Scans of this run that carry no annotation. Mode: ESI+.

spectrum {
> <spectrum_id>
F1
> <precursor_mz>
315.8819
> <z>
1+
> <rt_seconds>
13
mass;INTENSITY
72.0809;9.2
125.1047;6.7
138.0524;9.9
154.0108;11.0
182.0421;100.0
183.0458;12.1
239.0631;14.4
257.0734;53.2
258.0765;8.8
271.0747;6.7
}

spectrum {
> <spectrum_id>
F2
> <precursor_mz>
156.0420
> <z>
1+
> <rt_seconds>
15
mass;INTENSITY
74.0965;18.8
75.0998;0.9
96.9216;1.4
96.9685;1.5
98.9188;1.7
110.0711;3.7
112.0521;1.5
130.0628;12.5
131.0664;0.7
156.0419;100.0
}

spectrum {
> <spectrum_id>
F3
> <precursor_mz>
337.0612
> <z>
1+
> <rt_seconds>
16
mass;INTENSITY
80.9479;40.5
82.9449;37.2
90.9765;11.2
96.9217;100.0
132.0031;10.7
162.0499;9.0
164.9303;9.2
204.0242;18.0
279.0554;10.1
337.0608;67.7
}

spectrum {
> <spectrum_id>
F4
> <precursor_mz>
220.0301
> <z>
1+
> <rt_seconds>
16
mass;INTENSITY
80.9479;14.1
82.9449;86.9
90.9765;95.2
104.1069;52.9
159.0503;10.0
160.0343;19.0
162.0499;100.0
164.0292;14.6
177.0608;11.0
203.0529;17.9
}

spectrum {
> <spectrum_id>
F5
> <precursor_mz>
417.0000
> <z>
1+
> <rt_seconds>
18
mass;INTENSITY
62.9820;4.2
96.9217;3.9
199.9906;30.8
255.0321;10.3
269.0475;5.3
323.0191;7.3
337.0349;6.1
359.0431;9.4
381.0252;100.0
382.0282;12.5
}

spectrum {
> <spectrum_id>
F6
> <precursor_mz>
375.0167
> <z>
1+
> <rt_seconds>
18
mass;INTENSITY
80.9478;100.0
82.9448;22.0
135.0028;11.7
138.9065;4.0
140.9035;6.3
196.8649;9.3
198.8620;7.4
285.0211;8.4
303.0315;6.2
375.0159;91.2
}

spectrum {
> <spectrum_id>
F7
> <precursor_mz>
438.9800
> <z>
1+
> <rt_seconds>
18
mass;INTENSITY
62.9820;3.5
80.9478;13.1
82.9448;3.5
199.9904;4.7
381.0242;13.0
403.0070;100.0
404.0102;11.2
}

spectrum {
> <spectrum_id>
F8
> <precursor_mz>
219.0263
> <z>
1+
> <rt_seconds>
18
mass;INTENSITY
80.9478;14.5
82.9448;100.0
85.0283;27.4
90.9765;37.7
144.1019;8.0
162.0499;85.7
172.9522;6.2
177.0609;7.3
203.0531;10.3
219.0268;6.3
}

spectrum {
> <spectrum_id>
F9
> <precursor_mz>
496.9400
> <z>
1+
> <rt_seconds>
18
mass;INTENSITY
80.9479;29.8
82.9449;13.6
96.9217;5.5
135.0027;7.6
198.8624;5.2
381.0223;9.7
403.0072;100.0
404.0105;8.6
460.9657;24.3
462.9636;5.7
}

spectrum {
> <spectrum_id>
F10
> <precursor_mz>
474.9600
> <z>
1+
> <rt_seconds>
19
mass;INTENSITY
80.9480;3.1
96.9217;6.5
112.8956;7.3
359.0428;8.8
381.0250;10.8
403.0072;100.0
404.0104;10.3
}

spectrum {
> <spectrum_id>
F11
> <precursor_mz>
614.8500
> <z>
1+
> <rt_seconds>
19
mass;INTENSITY
80.9479;13.7
96.9216;20.7
112.8957;26.7
221.0188;14.3
279.0550;15.4
280.0959;18.9
315.0785;25.8
337.0608;100.0
381.0247;15.3
403.0068;33.9
}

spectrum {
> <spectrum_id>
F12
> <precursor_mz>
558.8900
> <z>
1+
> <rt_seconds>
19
mass;INTENSITY
80.9477;28.1
96.9218;29.0
112.8969;18.9
135.0027;37.7
164.9321;17.9
337.0614;45.4
381.0191;28.2
390.9836;31.7
403.0068;100.0
462.9629;22.0
}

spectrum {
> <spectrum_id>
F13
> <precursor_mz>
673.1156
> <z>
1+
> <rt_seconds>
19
mass;INTENSITY
199.9906;8.7
204.0241;9.0
279.0551;4.6
315.0785;65.7
316.0824;8.3
337.0610;100.0
338.0642;13.7
381.0251;40.3
382.0280;5.3
673.1144;5.1
}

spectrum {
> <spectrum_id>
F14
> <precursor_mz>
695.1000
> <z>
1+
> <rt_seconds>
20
mass;INTENSITY
199.9906;8.5
204.0244;13.5
269.0478;21.3
287.0578;8.7
315.0793;52.9
337.0611;59.9
359.0431;100.0
360.0465;15.1
403.0071;29.6
695.0971;12.3
}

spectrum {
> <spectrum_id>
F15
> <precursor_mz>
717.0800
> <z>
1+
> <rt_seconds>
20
mass;INTENSITY
112.8955;16.3
199.9907;32.0
203.0793;14.8
255.0320;15.0
269.0525;18.6
315.0790;100.0
337.0662;22.7
359.0430;56.4
381.0249;99.9
403.0070;35.0
}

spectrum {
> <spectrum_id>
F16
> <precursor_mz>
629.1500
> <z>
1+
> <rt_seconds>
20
mass;INTENSITY
203.0766;3.1
204.0242;6.8
279.0551;3.4
315.0785;13.5
337.0608;100.0
338.0640;12.6
}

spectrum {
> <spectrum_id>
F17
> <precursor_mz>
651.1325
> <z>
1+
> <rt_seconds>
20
mass;INTENSITY
269.0476;7.7
287.0580;3.7
315.0786;100.0
316.0821;13.0
359.0430;56.2
360.0464;7.0
}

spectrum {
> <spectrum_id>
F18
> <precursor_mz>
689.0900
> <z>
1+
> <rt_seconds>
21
mass;INTENSITY
176.0682;8.7
315.0785;100.0
316.0818;12.1
316.1413;9.1
331.0569;5.9
337.0674;9.3
353.0352;86.1
354.0388;11.1
355.0391;7.8
396.9969;54.5
}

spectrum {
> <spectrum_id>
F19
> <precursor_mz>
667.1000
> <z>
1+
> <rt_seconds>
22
mass;INTENSITY
176.0680;4.1
315.0788;42.2
316.0880;4.7
331.0531;12.8
359.0490;3.3
375.0139;100.0
376.0181;11.5
}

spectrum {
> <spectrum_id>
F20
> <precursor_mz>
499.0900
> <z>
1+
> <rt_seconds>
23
mass;INTENSITY
239.0119;15.4
264.9875;50.6
287.0541;20.1
324.0006;100.0
331.0437;32.7
353.0338;16.7
367.9915;29.9
381.0245;27.5
396.9900;21.3
403.0079;21.8
}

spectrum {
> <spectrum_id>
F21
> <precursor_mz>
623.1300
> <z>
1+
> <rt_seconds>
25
mass;INTENSITY
210.0520;6.5
225.0578;18.6
243.0684;25.7
261.0825;5.7
287.0538;44.0
305.0678;9.0
315.0811;8.3
331.0439;100.0
332.0493;11.1
349.0588;7.8
}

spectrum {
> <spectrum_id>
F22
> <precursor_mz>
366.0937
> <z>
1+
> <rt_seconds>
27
mass;INTENSITY
188.0730;21.2
200.1483;27.0
229.0975;21.1
230.0806;22.9
239.0083;42.9
247.1071;17.3
251.9800;17.8
264.9872;97.3
324.0005;85.7
366.0943;100.0
}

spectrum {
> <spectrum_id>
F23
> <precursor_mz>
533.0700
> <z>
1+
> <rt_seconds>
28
mass;INTENSITY
210.0530;8.1
239.0119;14.9
251.9826;6.4
264.9918;53.6
280.0135;6.9
324.0004;100.0
325.0105;16.7
353.0320;14.6
367.9908;27.5
369.1181;16.4
}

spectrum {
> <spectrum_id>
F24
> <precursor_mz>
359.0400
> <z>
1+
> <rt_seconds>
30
mass;INTENSITY
62.9824;5.1
140.0698;10.5
189.0896;11.1
199.9933;13.7
204.0261;5.0
255.0343;5.7
269.0476;44.3
287.0634;13.9
301.0413;12.1
359.0428;100.0
}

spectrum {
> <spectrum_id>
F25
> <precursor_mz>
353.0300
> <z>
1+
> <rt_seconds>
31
mass;INTENSITY
96.9582;10.7
197.0792;9.9
215.0895;14.2
251.0121;9.9
265.0511;13.4
267.0458;23.4
309.0077;4.9
309.0418;16.2
311.0402;18.6
353.0298;100.0
}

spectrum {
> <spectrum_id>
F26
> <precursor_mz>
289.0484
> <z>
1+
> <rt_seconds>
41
mass;INTENSITY
174.0249;9.3
192.0359;13.3
215.0521;7.3
217.0642;21.5
235.0748;12.1
243.0477;7.1
261.0539;100.0
262.0576;17.6
279.0642;42.5
280.0712;7.8
}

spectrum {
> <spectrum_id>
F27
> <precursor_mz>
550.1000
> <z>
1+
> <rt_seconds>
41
mass;INTENSITY
146.0602;16.9
188.0706;100.0
189.0739;10.1
205.0970;36.7
206.1034;6.5
302.0186;9.8
346.0162;8.3
347.0224;5.3
}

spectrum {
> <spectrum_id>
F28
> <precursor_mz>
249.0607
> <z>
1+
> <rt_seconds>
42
mass;INTENSITY
114.0527;1.3
116.0714;2.1
117.9882;4.4
185.9300;4.5
203.9382;12.2
208.9438;12.4
226.9335;1.9
226.9537;22.8
230.1418;6.0
249.0604;100.0
}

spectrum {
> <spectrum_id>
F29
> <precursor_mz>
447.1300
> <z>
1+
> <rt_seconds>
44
mass;INTENSITY
91.0480;3.4
183.2061;3.6
188.0719;8.6
217.0664;7.9
249.0634;4.4
261.0538;100.0
262.0603;13.4
279.0642;35.0
402.1147;6.2
430.1127;6.7
}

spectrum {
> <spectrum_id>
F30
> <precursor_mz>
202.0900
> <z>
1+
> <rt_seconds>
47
mass;INTENSITY
60.0447;31.5
84.9604;6.2
102.0923;6.0
128.9523;4.7
146.9632;4.3
156.0828;12.6
184.0756;100.0
184.1357;5.7
185.0791;16.2
202.0862;58.6
}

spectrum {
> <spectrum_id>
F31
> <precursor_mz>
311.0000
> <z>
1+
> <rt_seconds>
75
mass;INTENSITY
175.0356;10.9
178.0192;12.3
180.0344;18.5
206.0155;19.4
224.0230;100.0
241.0341;10.2
242.0361;18.1
287.9834;77.6
288.9317;9.6
305.9998;30.7
}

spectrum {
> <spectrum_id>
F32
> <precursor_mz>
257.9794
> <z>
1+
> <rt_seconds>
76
mass;INTENSITY
62.9825;19.7
104.1077;7.3
192.0347;7.1
194.0216;26.2
194.9451;6.9
210.0467;21.2
217.9627;19.3
234.9512;100.0
235.9525;11.3
254.0371;21.0
}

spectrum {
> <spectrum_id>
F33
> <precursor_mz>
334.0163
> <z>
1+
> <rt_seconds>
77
mass;INTENSITY
178.0199;18.9
180.0349;8.4
196.0299;11.4
198.0467;6.7
206.0155;24.6
224.0227;100.0
242.0372;22.3
287.9840;99.9
288.9909;7.0
305.9937;37.6
}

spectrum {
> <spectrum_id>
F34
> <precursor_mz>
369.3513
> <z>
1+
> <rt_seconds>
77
mass;INTENSITY
81.0705;44.5
83.0863;27.2
95.0863;50.0
109.1011;61.1
111.1177;28.2
123.1182;31.0
135.1170;63.7
147.1168;100.0
149.1344;32.0
161.1324;85.3
}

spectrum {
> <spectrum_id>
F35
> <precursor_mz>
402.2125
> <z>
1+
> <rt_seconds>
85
mass;INTENSITY
81.0704;6.5
123.1180;38.1
130.9084;5.8
145.0513;23.0
202.1079;100.0
202.1824;6.0
203.1129;7.8
224.0320;7.4
302.7978;6.3
402.2184;28.9
}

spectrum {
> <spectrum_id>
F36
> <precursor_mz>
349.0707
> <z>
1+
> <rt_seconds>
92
mass;INTENSITY
116.0031;24.2
134.0135;13.4
160.0622;7.4
203.0832;20.6
206.0504;18.7
218.0505;6.9
259.0748;100.0
260.0595;11.5
260.0832;7.1
277.0851;47.3
}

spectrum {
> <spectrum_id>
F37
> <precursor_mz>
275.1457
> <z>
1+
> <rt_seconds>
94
mass;INTENSITY
117.9989;4.1
171.9339;3.1
176.9411;3.5
204.9352;3.6
211.9297;10.4
229.9374;4.9
232.9321;4.5
234.9511;37.1
257.9716;3.6
275.1457;100.0
}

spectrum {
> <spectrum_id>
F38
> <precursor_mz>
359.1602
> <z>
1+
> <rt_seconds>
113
mass;INTENSITY
102.0921;5.3
264.1039;7.3
266.1205;15.4
267.1169;13.6
268.1207;4.7
282.1113;100.0
283.1147;22.3
285.1225;24.9
286.1292;5.3
296.1309;5.0
}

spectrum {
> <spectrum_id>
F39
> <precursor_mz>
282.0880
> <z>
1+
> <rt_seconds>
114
mass;INTENSITY
92.0493;14.1
108.0443;28.8
124.0869;65.2
125.0907;13.6
158.0066;45.6
205.0468;11.9
206.0389;100.0
207.0425;15.7
213.1133;7.0
282.0891;25.8
}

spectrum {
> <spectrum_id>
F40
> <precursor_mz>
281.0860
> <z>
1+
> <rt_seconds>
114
mass;INTENSITY
108.0442;36.9
124.0869;80.8
125.0906;30.2
156.0112;25.5
157.0147;27.7
158.0065;40.1
204.0436;55.0
205.0468;58.3
206.0389;100.0
281.0862;88.3
}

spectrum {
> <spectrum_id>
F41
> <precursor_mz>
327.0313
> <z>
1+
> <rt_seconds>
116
mass;INTENSITY
181.0168;36.2
199.0279;93.9
217.0381;13.7
244.9785;18.4
262.9890;100.0
263.9078;8.8
280.9992;87.9
282.0080;8.7
286.0097;18.7
304.0143;17.5
}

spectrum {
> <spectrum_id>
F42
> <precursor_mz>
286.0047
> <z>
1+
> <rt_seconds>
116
mass;INTENSITY
163.0076;3.9
181.0170;36.7
199.0277;100.0
200.0347;9.7
217.0418;15.3
244.9823;8.8
262.9890;62.0
263.9058;4.0
263.9960;3.7
280.9992;48.7
}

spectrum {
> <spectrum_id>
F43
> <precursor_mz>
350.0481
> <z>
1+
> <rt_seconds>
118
mass;INTENSITY
181.0198;30.4
199.0275;71.2
217.0410;6.4
244.9810;11.1
262.9890;100.0
281.0041;88.7
282.0050;7.2
286.0089;20.2
304.0174;10.0
308.9711;8.4
}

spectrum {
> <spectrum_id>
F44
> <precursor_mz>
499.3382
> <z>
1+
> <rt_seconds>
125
mass;INTENSITY
100.0758;22.4
102.0913;64.2
198.1489;100.0
199.1553;16.1
499.3380;29.0
}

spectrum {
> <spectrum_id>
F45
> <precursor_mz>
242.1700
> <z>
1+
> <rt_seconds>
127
mass;INTENSITY
100.0755;12.7
102.0912;14.6
123.1167;5.7
128.0705;100.0
129.0743;7.2
}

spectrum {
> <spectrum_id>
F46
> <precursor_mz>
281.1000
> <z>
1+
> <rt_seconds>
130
mass;INTENSITY
60.0811;100.0
61.0845;3.7
180.0210;71.5
181.0242;7.2
182.0179;14.9
222.0314;85.3
223.0346;13.4
224.0282;19.6
}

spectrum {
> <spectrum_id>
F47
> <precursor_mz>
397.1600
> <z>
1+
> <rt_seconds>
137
mass;INTENSITY
65.0621;0.9
71.0863;1.4
144.1865;1.6
147.0672;1.2
189.0899;1.5
194.0831;1.2
333.8503;1.4
397.1594;100.0
}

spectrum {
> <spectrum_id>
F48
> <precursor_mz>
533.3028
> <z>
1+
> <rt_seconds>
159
mass;INTENSITY
81.0702;3.5
84.0812;4.1
102.0913;100.0
103.0952;5.4
123.1180;11.1
400.7904;3.0
418.2462;3.1
}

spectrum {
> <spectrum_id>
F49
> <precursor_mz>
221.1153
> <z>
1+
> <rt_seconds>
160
mass;INTENSITY
90.9766;38.5
161.0603;4.5
174.9851;25.1
175.0294;13.8
176.9805;64.8
181.9888;4.4
194.9935;15.0
198.0039;17.9
199.9967;100.0
221.1175;20.9
}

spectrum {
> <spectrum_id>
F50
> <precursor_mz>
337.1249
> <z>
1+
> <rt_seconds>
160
mass;INTENSITY
62.9624;4.1
81.0708;4.6
88.0794;4.2
93.9847;4.1
105.0829;4.0
123.1179;8.7
215.0538;4.9
215.0866;5.0
315.8875;15.4
337.1258;100.0
}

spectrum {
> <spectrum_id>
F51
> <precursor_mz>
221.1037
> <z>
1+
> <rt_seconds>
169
mass;INTENSITY
72.0816;27.7
90.9765;55.7
174.9847;35.8
175.0294;14.4
176.9806;96.6
193.1241;7.4
194.9943;17.9
198.0028;9.5
199.9967;100.0
205.1339;23.4
}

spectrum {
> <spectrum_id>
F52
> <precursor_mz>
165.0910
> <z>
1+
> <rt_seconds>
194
mass;INTENSITY
56.9652;11.7
84.9596;100.0
102.9701;26.3
120.0808;11.7
120.9807;11.8
143.0358;20.9
143.9967;7.5
151.0754;5.7
152.0410;31.5
165.0907;11.3
}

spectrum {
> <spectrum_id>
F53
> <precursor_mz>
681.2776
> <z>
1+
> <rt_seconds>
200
mass;INTENSITY
152.0721;14.3
162.0926;10.1
187.0880;8.8
188.0735;8.6
190.0888;10.5
205.1001;31.6
299.1434;100.0
300.1477;30.2
429.1713;31.4
649.2606;9.8
}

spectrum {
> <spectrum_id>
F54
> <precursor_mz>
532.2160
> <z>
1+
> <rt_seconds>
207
mass;INTENSITY
81.0702;7.3
154.9337;11.6
172.9452;79.6
190.9532;76.5
195.9594;71.1
213.9689;58.3
409.1418;11.5
427.1540;27.7
445.1563;100.0
446.1656;13.9
}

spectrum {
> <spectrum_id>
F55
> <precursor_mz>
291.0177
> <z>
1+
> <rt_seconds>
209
mass;INTENSITY
55.9348;18.8
132.0655;23.0
133.0648;100.0
134.0699;13.3
160.0602;45.6
183.0110;13.5
209.9970;14.4
224.0161;19.6
268.0020;38.5
286.0121;14.7
}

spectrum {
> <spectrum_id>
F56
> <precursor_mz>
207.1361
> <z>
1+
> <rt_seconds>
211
mass;INTENSITY
84.9596;100.0
102.9701;22.7
120.9808;9.4
125.9862;16.1
143.9967;46.9
162.0070;5.6
191.0701;11.9
203.9382;3.3
207.1357;4.3
}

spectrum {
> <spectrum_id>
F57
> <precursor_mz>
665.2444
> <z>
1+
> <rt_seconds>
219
mass;INTENSITY
160.0775;8.7
188.0706;100.0
189.0767;12.6
233.0915;28.6
269.0912;19.5
315.1009;53.9
315.1382;78.5
316.1040;10.8
316.1420;16.6
333.1081;20.8
}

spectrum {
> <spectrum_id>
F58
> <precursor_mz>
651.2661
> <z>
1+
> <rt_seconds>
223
mass;INTENSITY
142.9387;100.0
190.0876;5.2
191.1210;5.7
255.1150;18.0
284.1164;5.7
299.1430;34.8
300.1452;6.5
301.1227;21.9
413.1413;10.1
427.1526;13.4
}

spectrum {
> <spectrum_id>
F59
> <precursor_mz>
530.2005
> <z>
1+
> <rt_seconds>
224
mass;INTENSITY
154.9318;13.0
172.9426;42.0
190.9532;33.3
195.9587;30.2
213.9691;25.2
407.1191;13.6
425.1302;33.9
426.1330;10.0
443.1407;100.0
444.1440;27.4
}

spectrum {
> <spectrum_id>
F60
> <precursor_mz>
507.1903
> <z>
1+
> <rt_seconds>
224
mass;INTENSITY
121.1025;25.3
172.9449;33.5
190.9559;31.4
195.9618;31.9
199.1147;26.2
213.9724;39.3
270.1974;88.1
425.1304;44.3
443.1422;100.0
444.1525;25.9
}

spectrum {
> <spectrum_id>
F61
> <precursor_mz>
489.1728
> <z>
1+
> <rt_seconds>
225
mass;INTENSITY
172.9424;26.7
190.9560;23.0
195.9611;7.3
327.1663;7.1
345.1790;12.6
407.1267;15.3
425.1324;34.2
426.1373;11.7
443.1408;100.0
444.1443;28.2
}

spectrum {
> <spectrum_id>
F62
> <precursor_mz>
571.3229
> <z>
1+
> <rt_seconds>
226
mass;INTENSITY
123.1181;22.2
145.0510;21.8
184.0749;6.0
190.9556;7.1
195.9598;7.7
202.1073;100.0
203.1127;8.1
443.1503;29.5
444.1510;8.7
571.3278;5.8
}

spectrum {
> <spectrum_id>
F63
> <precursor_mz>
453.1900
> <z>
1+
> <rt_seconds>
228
mass;INTENSITY
142.9402;36.5
200.9424;6.9
270.9896;6.2
413.2686;11.2
440.9139;6.2
453.1921;100.0
}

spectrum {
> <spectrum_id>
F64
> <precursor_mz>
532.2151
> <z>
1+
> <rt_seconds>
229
mass;INTENSITY
89.0603;19.1
154.9320;27.5
172.9427;100.0
190.9532;73.9
195.9587;67.3
213.9694;58.3
258.2328;14.1
427.1447;22.8
445.1562;71.9
446.1687;15.2
}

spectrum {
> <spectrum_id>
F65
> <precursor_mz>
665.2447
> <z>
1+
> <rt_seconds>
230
mass;INTENSITY
187.0864;18.1
188.0706;91.2
205.0968;24.0
233.0917;42.7
315.1011;100.0
315.1382;90.4
316.1423;26.0
333.1129;24.5
443.1434;25.6
511.1994;26.4
}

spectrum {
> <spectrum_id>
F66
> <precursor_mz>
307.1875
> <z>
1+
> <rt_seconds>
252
mass;INTENSITY
66.0158;6.6
78.9545;7.2
81.0708;7.7
84.9606;7.3
97.0643;6.0
192.9140;8.0
202.8982;10.1
220.9059;100.0
243.9247;27.5
290.2156;7.3
}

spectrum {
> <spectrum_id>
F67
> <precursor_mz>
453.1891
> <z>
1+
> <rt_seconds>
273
mass;INTENSITY
81.0707;5.5
84.0817;4.8
123.1183;4.6
146.8709;5.1
240.7874;4.9
294.3464;4.9
351.7675;4.7
373.1153;5.5
413.2716;17.8
453.1888;100.0
}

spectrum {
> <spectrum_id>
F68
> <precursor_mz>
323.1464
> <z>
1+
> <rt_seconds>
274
mass;INTENSITY
69.0709;4.9
71.0862;5.4
83.0499;6.0
93.0710;7.5
95.0862;5.5
109.1019;7.9
135.1184;5.9
163.1136;7.0
251.1275;18.6
323.1511;100.0
}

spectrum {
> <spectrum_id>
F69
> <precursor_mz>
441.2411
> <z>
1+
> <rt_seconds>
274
mass;INTENSITY
91.9288;6.5
130.0661;7.9
151.1508;7.7
159.0936;82.8
160.0963;6.8
184.0746;6.5
188.0727;21.5
195.1402;12.9
395.2318;100.0
396.2363;47.3
}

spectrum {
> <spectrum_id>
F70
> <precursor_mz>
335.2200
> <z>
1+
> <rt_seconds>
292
mass;INTENSITY
83.0862;3.8
95.0859;2.9
97.1018;2.7
109.1022;3.7
121.1018;3.5
123.1180;2.9
184.0748;4.3
291.1957;3.1
301.1765;2.2
335.2184;100.0
}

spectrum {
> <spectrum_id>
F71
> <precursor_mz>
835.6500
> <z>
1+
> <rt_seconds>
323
mass;INTENSITY
71.0732;5.3
86.0964;65.4
125.0001;4.9
146.9817;63.7
184.0733;100.0
185.0770;9.9
652.6053;15.7
653.6143;8.1
654.6140;5.5
776.5939;6.9
}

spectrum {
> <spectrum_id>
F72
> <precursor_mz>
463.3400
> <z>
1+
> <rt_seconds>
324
mass;INTENSITY
71.0857;55.2
81.0699;50.0
95.0854;70.4
119.0857;47.4
135.1186;41.7
184.0733;100.0
211.1483;43.4
411.3245;40.7
429.3359;59.7
447.3470;55.4
}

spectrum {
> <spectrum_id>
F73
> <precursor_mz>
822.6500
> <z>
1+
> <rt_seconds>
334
mass;INTENSITY
86.0964;22.0
104.1069;3.4
124.9999;5.0
146.9817;12.0
184.0733;100.0
185.0767;4.6
640.5993;3.1
}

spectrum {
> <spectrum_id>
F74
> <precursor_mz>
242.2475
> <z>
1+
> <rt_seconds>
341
mass;INTENSITY
55.0546;11.6
57.0703;15.1
69.0701;16.4
70.0653;10.6
71.0857;9.9
83.0855;12.0
84.0808;14.0
85.1011;7.0
97.1010;8.9
242.2511;100.0
}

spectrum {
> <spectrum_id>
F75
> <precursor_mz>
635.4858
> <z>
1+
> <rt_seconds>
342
mass;INTENSITY
95.0866;3.7
184.0733;10.0
250.2524;9.9
252.2722;4.4
264.2678;41.0
265.2757;3.1
282.2787;4.7
339.2567;6.6
355.2446;7.7
635.4839;100.0
}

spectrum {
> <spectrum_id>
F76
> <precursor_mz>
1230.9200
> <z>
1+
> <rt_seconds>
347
mass;INTENSITY
71.0862;4.0
81.0705;3.4
86.0964;51.9
95.0863;3.2
146.9817;100.0
621.4844;26.4
622.5019;12.3
745.4861;9.7
804.5688;13.4
805.5663;3.3
}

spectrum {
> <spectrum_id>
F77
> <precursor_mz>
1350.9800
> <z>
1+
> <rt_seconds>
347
mass;INTENSITY
57.0706;4.2
83.0861;4.3
86.0964;60.2
95.0860;4.1
146.9817;100.0
184.0733;89.8
621.4946;17.0
783.4133;3.9
804.5620;10.0
805.5735;4.4
}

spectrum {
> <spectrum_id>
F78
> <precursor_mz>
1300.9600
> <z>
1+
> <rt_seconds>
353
mass;INTENSITY
86.0971;58.0
91.0578;6.3
146.9817;100.0
171.8916;4.5
184.0755;22.0
265.8664;5.4
286.1449;5.0
621.4981;19.9
}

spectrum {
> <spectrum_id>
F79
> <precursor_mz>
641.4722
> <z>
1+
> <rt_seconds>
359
mass;INTENSITY
325.2106;4.1
361.2322;100.0
362.2357;23.9
641.4728;21.6
}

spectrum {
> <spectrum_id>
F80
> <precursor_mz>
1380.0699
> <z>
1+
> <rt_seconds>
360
mass;INTENSITY
86.0964;36.9
95.0865;3.4
125.0008;3.3
146.9818;47.5
184.0733;100.0
185.0775;6.9
621.4891;9.2
745.4952;3.6
804.5676;4.6
}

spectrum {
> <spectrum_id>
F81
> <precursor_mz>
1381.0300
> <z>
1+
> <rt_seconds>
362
mass;INTENSITY
57.0706;3.0
86.0965;57.0
146.9819;100.0
184.0733;66.1
185.0783;3.2
313.2771;3.9
621.4849;19.8
622.4988;8.2
745.4913;10.0
804.5645;10.5
}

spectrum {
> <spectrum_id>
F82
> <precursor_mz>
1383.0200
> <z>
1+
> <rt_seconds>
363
mass;INTENSITY
86.0965;51.7
95.0864;4.4
146.9818;100.0
184.0737;51.1
621.4962;17.6
622.5006;5.2
662.9452;3.2
745.4961;3.5
804.5627;3.5
1379.2721;3.9
}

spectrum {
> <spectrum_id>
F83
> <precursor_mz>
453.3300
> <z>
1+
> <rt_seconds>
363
mass;INTENSITY
57.0705;4.7
108.9797;3.1
187.0365;100.0
188.0428;11.8
413.2723;3.3
453.3339;25.3
}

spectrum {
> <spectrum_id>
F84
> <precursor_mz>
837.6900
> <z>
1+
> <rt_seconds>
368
mass;INTENSITY
86.0963;35.4
146.9818;33.1
184.0733;100.0
654.6266;5.3
}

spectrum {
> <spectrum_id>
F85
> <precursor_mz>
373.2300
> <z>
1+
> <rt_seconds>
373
mass;INTENSITY
59.0731;5.4
90.9767;100.0
160.8543;5.3
180.0370;5.5
224.2570;6.2
234.0695;5.8
327.2265;67.4
328.2339;11.8
}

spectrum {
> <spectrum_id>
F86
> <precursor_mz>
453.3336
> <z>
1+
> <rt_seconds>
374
mass;INTENSITY
187.0366;100.0
188.0400;10.9
453.3334;24.8
}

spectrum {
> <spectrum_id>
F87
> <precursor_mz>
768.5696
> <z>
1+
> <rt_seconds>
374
mass;INTENSITY
57.0707;4.5
86.0964;20.8
146.9818;15.0
184.0734;100.0
185.0797;5.1
}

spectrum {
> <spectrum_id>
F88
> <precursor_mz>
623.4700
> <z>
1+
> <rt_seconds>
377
mass;INTENSITY
85.9758;5.1
90.0666;6.6
142.9084;6.5
164.1371;6.5
193.1294;5.6
264.2719;24.5
278.0550;6.9
313.9351;6.7
343.2220;100.0
344.2283;11.0
}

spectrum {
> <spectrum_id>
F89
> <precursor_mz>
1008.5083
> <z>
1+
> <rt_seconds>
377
mass;INTENSITY
86.0964;53.9
120.9594;6.8
129.9945;6.0
146.9817;100.0
232.8179;7.9
313.2776;7.7
388.4723;6.2
553.2307;6.1
621.4954;22.0
774.0510;6.3
}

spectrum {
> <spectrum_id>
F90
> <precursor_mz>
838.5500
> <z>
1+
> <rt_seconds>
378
mass;INTENSITY
86.0964;29.2
146.9819;19.1
184.0734;100.0
185.0780;3.9
}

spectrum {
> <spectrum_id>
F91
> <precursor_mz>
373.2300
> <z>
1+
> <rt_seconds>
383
mass;INTENSITY
90.9765;100.0
327.2262;73.5
328.2362;23.0
}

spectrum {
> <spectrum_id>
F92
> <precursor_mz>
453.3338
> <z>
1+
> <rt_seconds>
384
mass;INTENSITY
187.0365;100.0
188.0426;9.0
453.3343;22.1
}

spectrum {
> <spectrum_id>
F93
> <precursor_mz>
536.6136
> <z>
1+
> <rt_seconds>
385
mass;INTENSITY
57.0706;6.4
167.7909;3.6
224.9902;3.6
281.2985;12.4
282.2786;28.3
441.2228;3.7
449.5403;3.6
497.2788;64.6
536.6136;100.0
}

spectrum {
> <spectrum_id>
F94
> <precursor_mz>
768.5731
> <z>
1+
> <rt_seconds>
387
mass;INTENSITY
86.0963;12.6
97.1017;4.3
125.0007;4.5
146.9817;11.1
184.0733;100.0
185.0792;5.8
}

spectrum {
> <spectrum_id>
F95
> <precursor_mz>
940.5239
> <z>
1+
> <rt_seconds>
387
mass;INTENSITY
71.0861;4.0
81.0704;4.3
86.0964;52.7
95.0860;4.8
146.9818;100.0
621.4862;21.8
622.5006;14.2
623.4985;3.1
745.4830;9.2
804.5585;4.5
}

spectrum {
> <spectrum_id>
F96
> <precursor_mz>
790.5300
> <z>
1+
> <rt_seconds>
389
mass;INTENSITY
86.0963;14.4
146.9818;17.6
184.0733;100.0
185.0767;9.7
186.0800;4.0
}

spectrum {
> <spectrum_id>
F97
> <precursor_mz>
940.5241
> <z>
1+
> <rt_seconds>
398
mass;INTENSITY
57.0705;4.6
71.0862;4.4
81.0705;4.5
86.0965;56.7
91.0545;4.0
95.0862;4.2
146.9817;100.0
621.4849;22.9
622.4996;9.4
804.5631;4.4
}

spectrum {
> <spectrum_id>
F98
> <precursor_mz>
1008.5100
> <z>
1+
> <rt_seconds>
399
mass;INTENSITY
81.0707;4.6
86.0973;43.0
146.9818;100.0
251.9046;5.0
509.4474;5.2
607.3125;5.5
621.4948;25.5
622.5069;6.8
753.5934;5.5
832.4113;5.2
}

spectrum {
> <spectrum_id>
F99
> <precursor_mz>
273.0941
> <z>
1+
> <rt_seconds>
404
mass;INTENSITY
62.9824;1.0
87.0446;1.8
88.0762;1.1
106.0869;1.6
118.9721;1.0
150.1041;2.5
151.8604;1.3
203.1451;1.7
233.0788;1.4
273.0938;100.0
}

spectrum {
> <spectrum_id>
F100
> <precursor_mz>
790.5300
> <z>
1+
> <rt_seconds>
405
mass;INTENSITY
86.0964;22.7
125.0009;3.7
146.9816;20.5
184.0733;100.0
185.0769;11.9
}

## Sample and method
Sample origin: Homo sapiens
Instrument: Q Exactive
Preparation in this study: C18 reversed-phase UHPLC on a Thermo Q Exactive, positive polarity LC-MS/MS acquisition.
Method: C18 RP-UHPLC, positive mode, Q Exactive
Material: blood plasma
Title: ONR HumanStudy
Accession: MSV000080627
